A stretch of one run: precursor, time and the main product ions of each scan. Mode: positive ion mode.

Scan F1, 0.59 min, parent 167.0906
167.089/3.1%;149.061/6.0%;121.085/14.6%;120.081/100.0%;103.056/5.4%

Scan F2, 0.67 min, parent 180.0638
164.077/7.8%;163.121/4.8%;158.110/5.3%;152.014/4.1%;149.058/7.8%;147.101/8.2%;146.977/5.7%;135.098/6.6%;134.096/100.0%;129.974/4.8%;120.050/7.6%;119.044/6.4%;107.051/5.0%;95.082/4.6%

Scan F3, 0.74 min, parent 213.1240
213.124/19.7%;196.127/17.1%;196.029/4.4%;195.122/100.0%;195.078/3.7%;195.031/3.2%;178.105/5.8%;177.104/4.1%;166.090/5.8%;161.974/4.0%;151.098/4.1%;144.998/4.7%;144.069/3.6%;143.996/3.0%;140.972/4.4%;133.089/14.0%;126.055/4.1%;125.981/3.7%;121.078/3.2%;120.069/4.3%;110.082/3.9%;107.069/5.8%;90.063/7.8%;89.060/45.1%;87.047/5.4%;84.960/4.5%

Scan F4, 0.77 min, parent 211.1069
211.105/20.1%;209.017/3.9%;201.101/4.6%;195.122/100.0%;194.125/3.8%;193.050/4.1%;192.094/4.2%;188.065/3.6%;180.069/3.5%;180.040/4.5%;175.086/5.0%;164.099/6.3%;163.098/3.5%;154.091/4.9%;151.083/3.9%;138.054/3.2%;135.053/3.6%;133.084/21.0%;126.095/3.6%;118.066/3.1%;107.071/3.6%;98.024/3.5%;89.059/4.5%;89.045/4.3%;87.044/3.4%

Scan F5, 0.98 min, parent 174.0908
174.091/100.0%;160.041/5.2%;156.009/7.1%;155.036/8.1%;149.942/7.8%;149.045/6.2%;146.089/7.6%;142.968/7.6%;132.930/5.9%;131.067/5.0%;131.052/4.0%;130.065/4.5%;127.126/6.2%;127.077/4.0%;118.071/6.4%;87.046/7.1%

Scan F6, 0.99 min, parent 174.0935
150.011/100.0%;139.031/52.9%;132.957/47.0%;132.081/47.0%;131.930/66.7%;131.049/39.2%;131.018/54.9%;117.944/51.0%;106.993/37.2%

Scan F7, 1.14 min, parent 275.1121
275.108/100.0%;273.125/9.2%;261.089/8.1%;260.087/5.4%;255.038/8.8%;247.085/12.5%;240.051/10.2%;240.031/6.1%;218.084/6.4%;212.085/6.4%;205.098/7.5%;187.053/9.2%;183.104/7.5%;173.086/16.3%;160.111/11.2%;157.131/9.5%;131.000/8.8%

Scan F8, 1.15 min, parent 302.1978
302.197/100.0%;300.133/10.7%;298.893/7.3%;293.070/7.3%;285.120/8.8%;275.098/7.6%;265.037/6.9%;258.120/7.3%;254.960/6.6%;234.227/7.6%;223.042/7.9%;219.128/9.1%;205.068/11.0%;195.087/8.2%;189.125/5.0%;183.054/8.5%;156.012/11.0%;149.058/8.8%;144.104/9.1%;140.072/10.7%;139.106/8.5%;123.113/10.7%;113.074/8.2%;102.091/41.7%

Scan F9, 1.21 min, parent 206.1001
206.101/4.1%;189.075/18.7%;188.072/100.0%;170.061/9.5%;159.062/3.3%;149.131/4.0%;146.060/29.8%;145.102/4.9%;145.083/4.4%;144.080/15.7%;143.072/4.1%;140.984/5.6%;135.839/4.1%;130.061/7.0%;118.065/12.2%;118.044/3.3%;99.010/4.4%

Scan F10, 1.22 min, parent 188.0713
188.072/100.0%;181.953/20.3%;163.943/17.7%;146.059/35.4%;145.927/9.6%;144.079/13.5%;143.072/15.4%;142.033/13.8%;140.993/8.7%;135.927/7.4%;128.945/15.8%;118.068/11.6%;115.057/12.2%;114.089/10.0%;114.034/12.5%;107.952/8.0%;99.104/8.4%;95.016/9.6%;86.100/12.9%

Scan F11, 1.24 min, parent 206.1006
189.074/9.6%;188.069/100.0%;170.061/7.6%;160.098/3.1%;159.091/8.7%;149.071/3.3%;147.067/5.3%;146.060/49.5%;144.083/17.7%;143.074/15.2%;132.080/7.2%;118.064/16.6%;115.058/4.4%

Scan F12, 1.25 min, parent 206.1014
206.102/5.6%;189.076/6.5%;188.071/100.0%;170.064/5.6%;159.091/11.0%;147.062/4.6%;146.061/34.7%;144.082/12.1%;143.074/3.1%;142.061/3.5%;132.083/8.3%;119.068/8.9%;118.064/8.0%;115.053/3.5%

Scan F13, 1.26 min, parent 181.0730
181.070/100.0%;159.968/17.3%;157.973/26.9%;144.170/12.5%;141.965/5.4%;140.996/6.0%;139.963/13.4%;138.058/9.3%;124.052/32.3%;121.105/9.0%;116.000/8.1%;113.964/7.5%;97.971/11.3%;95.968/6.6%

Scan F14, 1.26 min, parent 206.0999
189.074/15.4%;188.071/100.0%;170.060/5.0%;159.092/4.5%;155.064/3.4%;147.062/4.8%;146.060/53.1%;144.080/17.6%;143.074/6.6%;142.064/5.1%;130.064/3.0%;118.066/17.2%

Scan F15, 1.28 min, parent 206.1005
189.073/14.8%;188.071/100.0%;170.061/7.5%;159.091/10.5%;147.062/4.9%;146.060/47.4%;144.082/21.2%;143.076/6.5%;142.064/4.4%;132.081/7.6%;131.067/3.8%;118.064/17.9%

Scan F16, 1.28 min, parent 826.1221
733.130/6.5%;686.987/7.2%;644.019/10.9%;635.011/10.3%;628.606/13.4%;623.040/23.7%;622.032/100.0%;615.503/8.1%;613.045/6.9%;601.066/12.5%;565.086/12.5%;558.795/7.2%;523.524/12.8%;508.477/6.5%;495.855/7.2%;477.993/10.6%;450.831/7.5%;447.470/10.9%;420.007/8.7%;375.985/6.9%;374.013/8.1%;336.002/9.3%;316.929/7.2%;208.909/8.4%;205.100/40.5%;200.079/7.2%;190.079/6.5%;188.070/32.4%

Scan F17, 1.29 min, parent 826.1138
777.690/3.8%;756.977/3.9%;754.385/4.3%;735.050/4.7%;692.924/5.0%;652.994/3.9%;632.746/5.4%;623.035/11.3%;622.026/100.0%;603.109/3.4%;538.990/5.7%;519.999/5.7%;505.761/3.8%;496.987/4.1%;426.000/4.3%;393.959/4.7%;387.075/3.4%;330.907/3.9%;292.914/5.9%;265.078/4.5%;252.097/5.2%;227.927/4.3%;219.060/3.4%;205.100/15.1%;188.071/26.0%;173.082/3.4%;170.051/4.3%;146.057/7.9%

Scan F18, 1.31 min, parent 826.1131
782.972/9.0%;768.746/5.5%;717.456/6.0%;643.978/5.8%;625.883/6.8%;623.038/9.0%;622.030/100.0%;620.966/6.0%;558.028/8.5%;553.009/9.0%;541.114/8.5%;509.979/6.5%;478.507/8.0%;352.941/12.3%;291.948/6.8%;291.081/6.0%;289.936/5.8%;269.935/5.3%;253.936/6.5%;248.138/6.5%;246.920/6.5%;227.078/10.3%;225.930/9.0%;206.098/8.5%;205.096/40.1%;190.084/7.5%;188.068/23.3%;146.061/10.3%

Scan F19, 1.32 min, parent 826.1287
744.025/6.1%;732.735/7.7%;678.900/6.4%;661.565/9.0%;623.040/12.2%;622.027/100.0%;615.061/5.9%;609.642/8.5%;544.318/9.0%;542.969/7.2%;518.479/9.3%;512.091/6.4%;477.993/10.6%;439.988/10.6%;436.918/7.4%;426.114/6.4%;333.957/6.6%;325.147/7.7%;324.048/8.0%;233.907/6.9%;232.051/5.9%;226.026/6.1%;205.094/46.5%;203.051/7.2%;188.072/15.2%;184.971/6.9%;159.093/6.6%;147.065/9.0%

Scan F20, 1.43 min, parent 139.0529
139.051/100.0%;137.011/13.7%;126.043/33.7%;116.967/8.9%;113.986/13.7%;104.034/13.7%;95.974/12.6%;76.996/17.9%

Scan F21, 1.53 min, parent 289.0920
289.089/100.0%;271.206/5.7%;270.115/8.6%;245.042/7.9%;242.136/9.8%;235.047/8.9%;231.081/7.9%;195.055/16.8%;190.096/9.8%;181.042/5.7%;148.055/9.5%;143.979/7.3%;140.033/7.0%;133.018/8.3%;130.062/9.5%

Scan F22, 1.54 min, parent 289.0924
289.090/100.0%;286.976/4.1%;271.177/4.6%;270.172/6.4%;260.089/9.0%;249.048/4.8%;246.972/7.6%;245.026/6.4%;237.066/5.3%;232.072/6.0%;231.141/4.4%;231.081/10.1%;229.954/6.7%;228.060/5.3%;221.069/4.6%;212.105/5.3%;210.049/8.3%;202.111/4.8%;160.073/4.4%;140.141/5.1%;123.986/6.4%;122.058/7.1%;113.058/4.1%;103.090/6.7%

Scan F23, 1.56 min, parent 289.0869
271.181/17.4%;271.099/28.1%;270.941/19.0%;269.151/22.3%;246.007/27.3%;245.146/20.7%;240.848/17.4%;239.074/20.7%;237.081/24.0%;231.940/20.7%;231.084/100.0%;230.099/19.0%;226.055/24.0%;221.988/21.5%;220.918/18.2%;215.119/22.3%;203.022/14.9%;202.087/17.4%;198.109/21.5%;191.043/16.5%;185.131/14.9%;177.044/27.3%;125.077/20.7%;124.042/17.4%;84.042/14.9%;79.054/28.9%

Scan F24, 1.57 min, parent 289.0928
281.022/51.1%;277.051/57.4%;271.068/36.2%;267.067/61.7%;266.046/36.2%;265.104/44.7%;265.043/40.4%;264.919/46.8%;262.059/44.7%;257.014/44.7%;253.911/53.2%;246.942/70.2%;235.023/57.4%;231.092/100.0%;228.100/68.1%;201.016/48.9%;195.051/57.4%;177.044/61.7%;170.095/82.9%;170.046/42.5%;160.992/74.5%;144.101/38.3%;143.122/38.3%;133.020/61.7%;100.039/55.3%;87.042/46.8%

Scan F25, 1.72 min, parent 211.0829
211.081/100.0%;205.131/6.0%;197.057/5.2%;196.053/3.7%;194.029/3.6%;193.083/3.7%;189.049/6.7%;186.926/3.1%;154.061/17.4%;153.054/3.2%;142.976/4.9%;127.062/4.1%;126.065/5.2%;97.049/5.5%;96.045/4.2%

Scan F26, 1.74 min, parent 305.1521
303.233/48.9%;303.132/48.9%;303.081/76.8%;288.124/100.0%;275.114/48.9%;259.008/46.5%;255.025/79.1%;247.038/55.8%;243.086/46.5%;228.007/58.2%;225.191/67.5%;209.234/60.5%;200.069/62.8%;190.087/79.1%;185.059/74.5%;177.954/65.1%;173.059/51.2%;166.124/55.8%;115.056/51.2%

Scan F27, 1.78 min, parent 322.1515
306.101/12.3%;305.143/11.3%;304.144/16.2%;303.205/8.0%;303.141/100.0%;303.099/7.7%;300.935/8.7%;279.073/6.7%;277.094/6.7%;252.078/5.4%;234.049/6.4%;228.102/4.9%;220.075/9.5%;219.146/5.6%;211.073/5.4%;208.064/4.9%;207.111/6.2%;205.023/6.4%;201.085/9.5%;199.050/13.6%;195.117/7.4%;191.029/5.9%;182.082/6.2%;179.011/6.9%;177.031/8.0%;129.043/7.2%;116.071/6.2%;85.010/6.7%

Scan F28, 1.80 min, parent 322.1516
320.149/5.9%;319.099/6.2%;307.158/5.7%;307.107/5.9%;305.146/6.2%;305.081/9.2%;304.152/21.4%;303.142/100.0%;283.039/4.9%;279.094/10.3%;277.093/5.9%;267.043/8.9%;265.091/9.7%;246.079/6.8%;220.042/8.9%;207.112/7.0%;207.079/5.4%;199.075/5.9%;187.029/5.1%;165.024/5.7%;116.007/7.6%;96.044/6.8%;90.052/5.1%

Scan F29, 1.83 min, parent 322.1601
320.170/12.8%;305.138/6.0%;304.178/8.5%;304.147/9.3%;303.140/100.0%;302.114/9.3%;300.039/6.8%;286.098/6.8%;284.162/5.8%;277.050/12.3%;275.174/6.5%;275.142/6.5%;272.918/5.5%;241.108/6.5%;217.098/5.8%;209.087/7.0%;209.013/8.3%;207.042/5.5%;205.928/9.0%;203.113/7.3%;195.116/8.3%;182.079/5.5%;170.967/6.8%;164.069/5.8%;150.085/9.0%;130.071/6.5%;110.068/9.8%;105.026/5.8%

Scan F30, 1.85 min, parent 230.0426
230.044/100.0%;219.081/8.5%;205.960/7.5%;193.068/8.5%;178.995/7.2%;151.062/11.6%;146.125/6.6%;135.981/6.0%;133.051/7.5%;130.048/8.8%;81.034/5.3%

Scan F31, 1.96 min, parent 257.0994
257.101/100.0%;251.020/3.8%;247.132/5.2%;247.061/4.2%;240.126/2.8%;239.093/2.8%;238.111/6.4%;233.015/6.0%;213.075/2.6%;212.033/2.9%;211.142/2.6%;197.098/2.6%;192.103/5.4%;192.032/4.7%;189.030/5.5%;172.074/2.5%;163.042/3.1%;158.982/2.5%;153.997/5.0%;150.055/3.5%;132.099/3.5%;123.008/4.2%;112.112/3.8%;110.066/3.2%;107.049/3.9%;86.061/3.4%

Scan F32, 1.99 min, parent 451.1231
451.121/100.0%;435.214/3.9%;433.178/5.6%;432.169/4.1%;417.194/4.1%;406.743/4.0%;397.089/4.7%;396.153/5.9%;368.110/5.3%;365.986/3.9%;351.154/3.7%;331.170/5.7%;322.129/4.7%;316.011/5.9%;288.152/3.7%;287.145/7.9%;264.088/3.7%;259.952/3.7%;250.183/3.7%;237.146/4.6%;226.009/5.9%;211.048/4.1%;164.035/4.6%;139.058/3.9%;133.088/3.7%;122.073/5.7%;120.067/3.9%;115.087/4.7%

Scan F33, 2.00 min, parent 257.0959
257.097/100.0%;255.157/7.1%;255.124/5.4%;253.060/8.5%;251.006/6.5%;240.159/6.5%;239.112/7.1%;238.105/10.5%;233.013/14.3%;229.897/7.1%;216.981/7.1%;197.038/9.9%;194.063/9.2%;178.997/8.8%;171.011/7.5%;166.079/6.8%;165.018/5.8%;153.065/7.5%;142.967/6.1%;140.067/22.1%;136.073/6.8%;123.083/8.2%;118.999/12.6%

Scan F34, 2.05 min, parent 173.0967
173.097/100.0%;171.063/4.3%;167.951/4.3%;161.073/6.0%;160.053/5.0%;158.074/16.3%;155.085/3.4%;155.063/2.6%;151.939/5.1%;151.051/6.0%;150.018/11.8%;146.068/3.9%;145.066/17.8%;144.054/5.1%;140.044/5.0%;137.093/4.7%;136.033/6.7%;133.038/6.0%;132.058/10.2%;131.932/2.6%;131.048/5.1%;130.078/4.0%;129.110/5.7%;116.061/5.1%;115.056/3.6%;106.021/5.1%;103.018/3.9%;77.005/4.8%

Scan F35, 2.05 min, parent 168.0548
168.055/100.0%;163.029/4.8%;160.989/3.9%;155.052/5.7%;151.041/3.8%;150.054/2.0%;148.810/2.1%;148.057/9.7%;147.031/3.4%;146.039/3.5%;145.013/4.2%;139.052/26.3%;138.988/3.8%;137.014/3.9%;133.035/2.5%;130.947/2.5%;127.044/5.5%;126.044/17.2%;117.038/2.6%;111.043/3.1%;108.031/3.7%;104.031/3.1%;100.992/2.2%;84.958/6.8%

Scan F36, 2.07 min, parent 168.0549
168.055/100.0%;164.023/3.4%;163.027/4.1%;162.994/2.6%;162.015/3.1%;159.034/4.3%;155.050/4.7%;150.055/4.6%;148.058/20.8%;147.041/7.0%;144.960/3.8%;143.996/6.9%;139.999/3.2%;139.053/29.6%;137.007/3.4%;126.045/18.0%;126.021/5.0%;121.020/4.3%;117.038/5.8%;113.033/4.1%;100.994/4.6%;93.032/5.0%;84.959/10.8%

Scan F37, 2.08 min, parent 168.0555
168.054/100.0%;162.011/3.7%;155.040/17.0%;151.026/2.6%;150.056/3.5%;149.023/5.4%;148.058/22.4%;145.020/3.7%;143.992/6.1%;143.965/2.8%;140.047/5.8%;139.051/3.5%;136.053/7.5%;135.049/7.5%;126.043/21.3%;100.994/4.9%;95.085/3.7%;84.958/9.4%

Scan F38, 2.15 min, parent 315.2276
313.158/9.3%;311.247/6.4%;286.105/8.0%;259.116/8.9%;256.123/5.1%;253.146/6.6%;250.073/5.1%;248.058/6.6%;229.108/4.7%;227.140/4.9%;227.087/4.9%;226.127/7.6%;222.076/6.0%;211.101/5.3%;211.004/5.1%;204.993/6.0%;196.068/6.0%;187.089/7.6%;178.912/6.6%;171.039/5.5%;165.099/6.6%;159.124/10.2%;158.118/100.0%;156.015/5.6%;151.049/5.6%;129.036/6.2%;98.065/4.6%;83.051/7.6%

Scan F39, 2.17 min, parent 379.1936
379.193/100.0%;377.193/9.8%;377.151/17.2%;361.151/7.3%;357.692/4.9%;349.023/5.6%;317.178/8.9%;312.126/5.4%;290.090/5.7%;288.132/6.3%;277.079/4.4%;271.063/4.5%;257.118/5.7%;257.078/6.3%;255.948/5.2%;244.995/4.2%;230.124/4.2%;215.073/4.5%;203.100/5.1%;200.041/4.5%;171.983/4.9%;156.056/4.9%;137.086/5.2%;133.069/6.6%;132.073/7.0%;120.084/5.6%;109.074/4.4%;93.944/6.1%

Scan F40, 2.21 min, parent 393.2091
393.211/100.0%;391.182/7.5%;391.145/7.2%;375.201/7.0%;370.199/8.0%;350.069/9.6%;305.891/6.1%;303.134/7.8%;296.086/7.5%;274.116/5.9%;229.119/11.5%;228.204/6.4%;220.064/7.5%;214.085/6.1%;214.060/6.4%;209.096/7.0%;191.060/6.4%;187.147/6.7%;184.078/6.7%;183.855/10.7%;177.027/6.4%;146.953/6.4%;146.066/9.4%;142.049/5.6%;128.065/8.8%;120.081/6.1%;119.085/6.7%;114.065/7.8%

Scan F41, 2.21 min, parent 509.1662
509.165/100.0%;507.233/6.0%;507.094/5.5%;506.242/7.9%;492.080/7.3%;479.915/5.5%;457.908/10.0%;449.166/5.8%;430.173/8.3%;414.179/6.4%;411.113/6.0%;397.159/7.3%;393.075/5.5%;366.087/6.8%;341.119/6.4%;328.144/6.2%;286.076/6.2%;281.903/6.6%;259.116/7.3%;238.130/5.8%;203.044/8.1%;193.046/6.0%;190.956/6.0%;189.073/8.5%;155.082/7.0%;152.081/5.8%;144.086/6.6%;138.985/6.8%

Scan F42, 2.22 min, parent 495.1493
495.147/100.0%;493.182/1.4%;456.196/1.5%;455.028/1.4%;453.112/1.4%;447.113/1.5%;414.097/1.3%;410.049/1.8%;407.964/1.3%;377.202/1.3%;376.202/3.7%;375.199/17.5%;363.797/1.7%;357.095/1.4%;353.996/1.7%;345.134/2.0%;338.124/1.3%;330.135/1.5%;269.111/1.8%;266.111/1.4%;255.076/2.6%;243.121/1.4%;239.089/2.2%;237.137/1.4%;189.977/1.5%;183.082/1.7%;123.079/1.5%;89.058/1.3%

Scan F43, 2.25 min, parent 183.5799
182.061/3.1%;181.036/4.9%;177.043/5.6%;164.034/3.9%;163.027/21.4%;161.066/100.0%;159.971/6.6%;148.056/19.0%;145.020/8.8%;141.960/4.8%;139.053/17.7%;135.047/3.9%;126.043/5.4%;119.007/3.9%;113.036/3.5%;97.969/3.9%

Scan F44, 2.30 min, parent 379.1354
379.137/40.0%;377.188/3.1%;377.142/100.0%;319.139/9.6%;277.090/4.1%;214.101/4.4%;207.055/4.1%

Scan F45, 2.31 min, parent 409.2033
409.203/100.0%;407.189/72.0%;407.087/6.3%;393.197/13.8%;392.202/10.7%;392.154/7.7%;391.198/30.8%;377.053/7.5%;361.118/6.1%;350.212/6.8%;350.072/6.5%;318.987/8.2%;311.814/6.5%;304.154/6.1%;288.152/8.2%;274.098/10.0%;236.016/8.4%;235.139/8.4%;201.124/7.2%;199.173/7.9%;192.104/6.1%;175.089/6.8%;165.142/7.5%;142.936/6.1%;136.078/7.2%;128.071/6.5%;111.086/11.5%;86.097/8.9%

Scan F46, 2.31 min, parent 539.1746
539.174/100.0%;537.199/10.9%;537.146/3.1%;536.247/2.9%;534.105/2.4%;523.833/2.9%;489.103/2.9%;486.249/2.9%;456.197/2.3%;439.233/2.7%;438.242/3.9%;429.883/2.9%;419.226/22.0%;407.121/3.5%;379.135/3.6%;379.104/3.1%;336.840/3.0%;326.017/2.7%;314.124/2.9%;290.144/2.3%;277.014/2.5%;266.128/2.3%;240.098/2.5%;237.098/2.4%;231.107/2.4%;225.042/3.2%;196.097/3.0%;151.034/2.3%

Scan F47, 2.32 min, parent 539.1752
539.175/100.0%;537.172/4.2%;537.124/1.8%;521.262/1.5%;518.069/2.0%;503.082/1.7%;491.170/1.6%;473.041/1.7%;455.083/1.9%;453.764/1.6%;440.237/1.8%;437.234/2.3%;437.118/2.0%;419.223/7.1%;382.170/1.7%;343.087/1.6%;330.141/1.8%;322.129/1.9%;311.105/1.6%;272.132/1.5%;251.118/1.5%;246.154/2.3%;238.104/1.4%;218.081/1.7%;201.090/1.7%;163.096/2.1%;142.938/2.4%;132.071/1.5%

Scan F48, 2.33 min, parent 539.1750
539.175/100.0%;537.195/1.6%;537.157/1.7%;536.217/1.1%;536.015/1.0%;490.201/1.2%;485.186/1.1%;467.005/1.2%;459.236/1.3%;459.146/1.3%;439.238/2.7%;437.237/1.5%;436.084/1.3%;419.225/9.3%;375.163/1.5%;361.134/1.1%;325.184/1.7%;298.121/1.2%;283.112/2.4%;274.093/1.1%;260.082/1.1%;258.109/1.2%;239.110/1.0%;239.082/1.1%;234.147/1.0%;225.122/1.1%;162.053/1.0%;144.103/1.2%

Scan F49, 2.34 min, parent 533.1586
533.158/23.8%;531.210/7.1%;453.200/10.2%;438.238/22.9%;437.236/100.0%;277.096/5.9%;251.078/5.1%;233.069/3.9%

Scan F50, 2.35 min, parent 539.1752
539.174/100.0%;537.228/2.7%;520.180/1.4%;485.577/1.7%;476.124/1.4%;462.135/1.6%;446.871/1.5%;439.255/2.8%;437.241/5.6%;434.189/1.6%;428.223/1.5%;423.131/1.5%;419.228/12.0%;415.193/1.4%;389.738/1.9%;355.032/1.9%;332.114/1.9%;305.163/1.7%;294.064/1.5%;288.084/1.5%;239.091/2.0%;237.025/1.4%;213.122/1.4%;211.087/1.4%;172.076/1.7%;159.122/2.0%;151.035/1.4%;142.933/1.5%

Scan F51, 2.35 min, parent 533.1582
533.156/27.8%;531.211/3.4%;530.206/3.0%;486.169/3.0%;453.202/10.2%;452.217/3.7%;438.242/13.5%;437.238/100.0%;374.059/4.8%;308.125/3.2%;277.096/4.3%;251.081/11.7%;233.069/6.7%;149.089/3.6%

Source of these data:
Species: Homo sapiens
MS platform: maXis impact HD
Study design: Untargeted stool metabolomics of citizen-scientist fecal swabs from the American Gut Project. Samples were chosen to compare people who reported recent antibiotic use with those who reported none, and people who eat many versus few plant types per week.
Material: stool (fecal swab)
Extract: 90% ethanol-water
Method: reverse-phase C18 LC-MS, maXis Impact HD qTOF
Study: American Gut Phase 1 - Metabolomics
MassIVE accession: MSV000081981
